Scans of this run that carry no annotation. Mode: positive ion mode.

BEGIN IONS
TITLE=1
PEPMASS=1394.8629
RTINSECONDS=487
761.5797 1
760.5775 8
759.5723 30
758.5686 66
185.0751 5
184.0724 100
END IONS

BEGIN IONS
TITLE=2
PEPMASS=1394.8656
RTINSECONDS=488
781.5581 1
780.5508 1
760.5800 7
759.5685 20
758.5695 52
576.5110 1
185.0757 10
184.0723 100
END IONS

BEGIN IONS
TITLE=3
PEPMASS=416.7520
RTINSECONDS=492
352.1780 41
337.1719 17
335.1695 19
334.1667 21
333.1543 19
329.1238 17
258.0096 25
240.0981 22
214.0463 22
211.0240 16
199.0291 22
189.0054 48
185.0097 39
184.0721 100
181.0236 23
172.9914 17
170.9912 27
163.0123 50
153.0174 18
151.0040 18
124.9983 44
86.0986 18
END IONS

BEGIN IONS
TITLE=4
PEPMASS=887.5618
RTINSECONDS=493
652.5321 4
629.5409 9
628.5339 53
627.5334 100
626.5325 4
625.5150 4
599.5017 6
502.3262 6
395.3112 4
361.2696 4
342.3016 11
341.3028 74
287.2352 5
283.0164 4
269.2238 9
203.1791 17
184.0723 32
175.1435 6
117.0701 4
109.1025 5
105.0744 5
95.0861 6
END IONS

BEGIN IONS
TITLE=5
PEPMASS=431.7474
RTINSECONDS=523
419.2545 43
240.0991 13
237.0379 13
231.0309 14
224.0257 16
213.0185 22
191.0352 18
190.9991 16
189.0056 43
185.0177 12
184.0725 100
181.0209 14
177.0199 15
174.9897 17
172.9886 14
169.0212 14
166.9998 22
163.0154 77
157.0177 13
155.0005 13
140.9845 36
124.9996 61
END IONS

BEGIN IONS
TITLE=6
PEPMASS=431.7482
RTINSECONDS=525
419.2557 18
240.1019 11
227.0194 9
205.0189 15
200.9991 10
190.9988 15
189.0048 18
184.0728 100
181.0222 16
177.0189 12
174.9894 16
170.9930 13
166.9978 12
163.0136 50
159.0026 10
154.9985 11
154.9637 14
153.9948 16
142.9792 10
140.9836 30
124.9982 47
86.0949 13
END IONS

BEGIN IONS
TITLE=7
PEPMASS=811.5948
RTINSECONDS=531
809.5854 16
808.5814 23
751.5157 3
750.5113 9
749.5079 14
627.5226 3
626.5197 11
625.5144 18
604.5367 5
603.5332 8
465.2382 1
186.0769 5
185.0752 13
184.0722 100
164.9910 2
146.9808 20
124.9996 2
86.0968 1
END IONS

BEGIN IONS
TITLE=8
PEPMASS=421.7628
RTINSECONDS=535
334.1656 19
260.0155 20
239.0671 21
205.0530 21
203.0222 20
199.0221 18
190.9989 34
189.0059 89
185.0076 21
184.0716 100
182.9946 28
174.9902 33
170.9942 45
169.0175 18
163.0134 66
161.0124 24
157.0135 27
156.9802 20
154.9988 25
151.0044 20
125.0002 32
102.0891 22
END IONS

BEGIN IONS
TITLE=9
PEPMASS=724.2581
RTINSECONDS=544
702.2392 1
701.2473 2
687.2248 1
686.2296 9
685.3144 2
685.2317 46
684.2382 36
683.2325 100
670.1967 1
669.1931 2
668.2090 3
667.2040 8
627.2026 1
571.1163 1
549.2092 1
433.1246 2
403.1119 1
359.0410 1
337.2728 4
185.0743 2
184.0729 18
101.0704 2
END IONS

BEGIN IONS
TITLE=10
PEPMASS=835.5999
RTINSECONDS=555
835.5987 2
833.5872 10
832.5789 13
831.5768 1
775.5196 2
774.5147 9
773.5099 9
651.5227 3
650.5195 13
649.5162 17
628.5367 3
627.5316 4
490.2368 1
489.2426 1
341.3045 2
186.0773 4
185.0755 9
184.0726 100
146.9811 10
124.9983 2
END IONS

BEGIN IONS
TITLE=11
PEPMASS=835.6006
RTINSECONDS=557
835.6019 3
833.5856 13
832.5836 19
831.5655 1
775.5196 3
774.5118 11
773.5081 13
651.5280 5
650.5178 18
649.5159 24
629.5443 2
628.5375 3
627.5323 3
506.3597 1
341.3027 3
186.0768 3
185.0761 11
184.0723 100
164.9934 2
146.9809 13
125.0027 2
END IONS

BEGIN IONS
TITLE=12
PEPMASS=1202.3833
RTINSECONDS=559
834.5906 5
833.5837 10
832.5860 19
810.5962 11
809.5867 14
808.5842 28
807.5685 6
806.5636 12
787.6025 9
786.5974 16
785.5938 4
784.5772 6
773.5039 8
750.5092 4
749.5105 9
747.4977 4
649.5087 5
626.5198 4
625.5125 6
185.0746 6
184.0721 100
146.9784 5
END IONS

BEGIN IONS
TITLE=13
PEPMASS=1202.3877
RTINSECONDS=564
833.5884 8
832.5850 14
811.6005 5
810.5978 11
809.5798 8
808.5818 23
807.5737 7
806.5634 14
804.5516 3
788.6059 4
787.5968 9
786.5992 10
785.5854 4
784.5853 10
773.5054 6
749.5095 6
747.4876 5
623.4933 3
603.5378 3
185.0738 7
184.0728 100
146.9797 5
END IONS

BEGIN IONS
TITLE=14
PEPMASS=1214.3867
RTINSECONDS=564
834.5868 5
833.5902 17
832.5828 39
812.6192 6
811.6016 11
810.5972 18
809.5904 12
808.5762 21
807.5682 9
806.5675 15
786.6063 9
785.5995 5
784.5785 7
774.5152 7
773.5097 14
749.5129 10
650.5211 8
649.5178 9
626.5167 6
185.0801 6
184.0723 100
146.9816 6
END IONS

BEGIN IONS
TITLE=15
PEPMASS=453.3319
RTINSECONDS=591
453.3320 12
270.3147 2
205.0453 6
195.0635 3
193.0797 3
188.0397 11
187.0342 100
140.0819 2
125.0004 2
END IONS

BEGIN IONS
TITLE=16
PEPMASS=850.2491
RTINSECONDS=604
445.1188 11
430.0871 11
429.0878 24
373.0771 9
372.0982 11
371.1019 21
361.0304 10
360.0317 18
359.0273 43
357.0695 20
356.0685 37
355.0690 100
341.0165 8
303.0194 12
300.0628 15
299.0599 36
297.0798 9
285.0075 16
281.0486 11
239.0929 8
223.0621 24
167.0558 12
END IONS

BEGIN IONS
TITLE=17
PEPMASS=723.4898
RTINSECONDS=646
686.4456 9
685.4490 22
666.4745 10
665.5250 7
665.4494 9
664.4600 14
663.4497 52
609.4018 10
608.3908 29
607.3892 76
552.3338 33
551.3355 64
543.5224 5
542.4971 12
496.4543 6
496.2663 27
495.4162 5
495.2636 100
440.1972 6
439.2108 19
347.2950 7
265.1144 7
END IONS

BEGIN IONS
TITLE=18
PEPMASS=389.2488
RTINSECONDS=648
389.2490 100
387.2646 28
387.2358 19
347.1646 6
333.1685 7
299.0566 7
259.8943 5
244.1432 6
200.0742 7
195.0729 6
107.0861 7
END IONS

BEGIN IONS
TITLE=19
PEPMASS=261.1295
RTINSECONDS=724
261.1281 100
237.1415 5
220.1875 5
218.1335 5
205.1410 4
201.0967 4
190.0927 4
189.0908 9
177.0842 5
174.1169 8
173.1284 4
164.1071 8
161.0991 6
151.0686 4
145.0763 4
133.1082 4
133.0614 5
123.0446 4
122.0733 5
118.0650 7
91.0559 8
82.9450 5
END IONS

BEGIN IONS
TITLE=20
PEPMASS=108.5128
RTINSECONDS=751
100.9427 28
99.9457 66
98.9571 43
98.9396 33
97.9521 21
97.9281 60
90.9469 20
89.9392 34
82.9283 24
81.9345 100
73.9361 35
72.9328 41
END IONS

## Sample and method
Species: Mus musculus
MS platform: impact
Run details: extract: methanol-water (1:1); material: caecum tissue; health: colorectal cancer; method: C18 RP-UHPLC, Bruker Maxis Impact, positive ESI
Dataset: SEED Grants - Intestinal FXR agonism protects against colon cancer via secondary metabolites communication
